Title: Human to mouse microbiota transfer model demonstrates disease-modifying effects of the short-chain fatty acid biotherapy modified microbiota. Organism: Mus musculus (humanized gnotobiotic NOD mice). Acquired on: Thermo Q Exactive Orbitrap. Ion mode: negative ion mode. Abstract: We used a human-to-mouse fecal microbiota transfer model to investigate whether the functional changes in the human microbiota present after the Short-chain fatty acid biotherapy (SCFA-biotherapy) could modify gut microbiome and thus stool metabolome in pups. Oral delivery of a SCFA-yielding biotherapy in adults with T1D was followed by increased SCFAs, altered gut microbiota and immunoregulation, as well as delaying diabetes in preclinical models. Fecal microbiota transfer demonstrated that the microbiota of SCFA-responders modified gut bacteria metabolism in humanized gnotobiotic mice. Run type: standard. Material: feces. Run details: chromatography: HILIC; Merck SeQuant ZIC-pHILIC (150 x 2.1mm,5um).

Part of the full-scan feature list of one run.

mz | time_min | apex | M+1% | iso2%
162.056 | 4.27 | 6.7e4 | - | -
146.061 | 4.27 | 6.6e4 | - | -
297.088 | 4.29 | 7.1e4 | - | -
169.077 | 4.29 | 6.5e4 | - | -
309.078 | 4.29 | 6.3e4 | - | -
187.097 | 4.30 | 8.0e4 | - | -
248.058 | 4.30 | 6.3e4 | - | -
375.119 | 4.30 | 5.2e4 | - | -
201.149 | 4.30 | 3.7e4 | - | -
716.473 | 4.30 | 3.7e4 | - | -
514.281 | 4.32 | 1.0e5 | - | -
397.140 | 4.32 | 7.2e4 | - | -
239.092 | 4.32 | 3.5e4 | - | -
638.253 | 4.32 | 2.9e4 | - | -
313.119 | 4.32 | 2.9e4 | - | -
279.041 | 4.33 | 5.6e4 | - | -
165.056 | 4.33 | 5.1e4 | - | -
199.116 | 4.33 | 4.6e4 | - | -
323.104 | 4.33 | 4.5e4 | - | -
121.066 | 4.33 | 3.7e4 | - | -
341.281 | 4.33 | 3.6e4 | - | -
510.279 | 4.33 | 3.6e4 | - | -
133.066 | 4.33 | 3.5e4 | - | -
744.216 | 4.33 | 3.4e4 | - | -
237.077 | 4.33 | 3.2e4 | - | -
448.256 | 4.35 | 3.7e4 | - | -
766.196 | 4.35 | 3.4e4 | - | -
271.119 | 4.36 | 1.3e5 | 17 | -
179.035 | 4.36 | 9.0e4 | - | -
392.288 | 4.36 | 7.4e4 | - | -
576.252 | 4.36 | 6.0e4 | 35 | -
176.072 | 4.36 | 4.4e4 | - | -
214.832 | 4.36 | 3.3e4 | - | -
105.038 | 4.38 | 1.2e5 | - | -
554.271 | 4.38 | 1.1e5 | 36 | -
170.119 | 4.38 | 8.4e4 | - | -
213.113 | 4.38 | 4.6e4 | - | -
660.235 | 4.38 | 4.5e4 | - | -
594.263 | 4.38 | 3.1e4 | - | -
268.082 | 4.40 | 4.9e4 | - | -
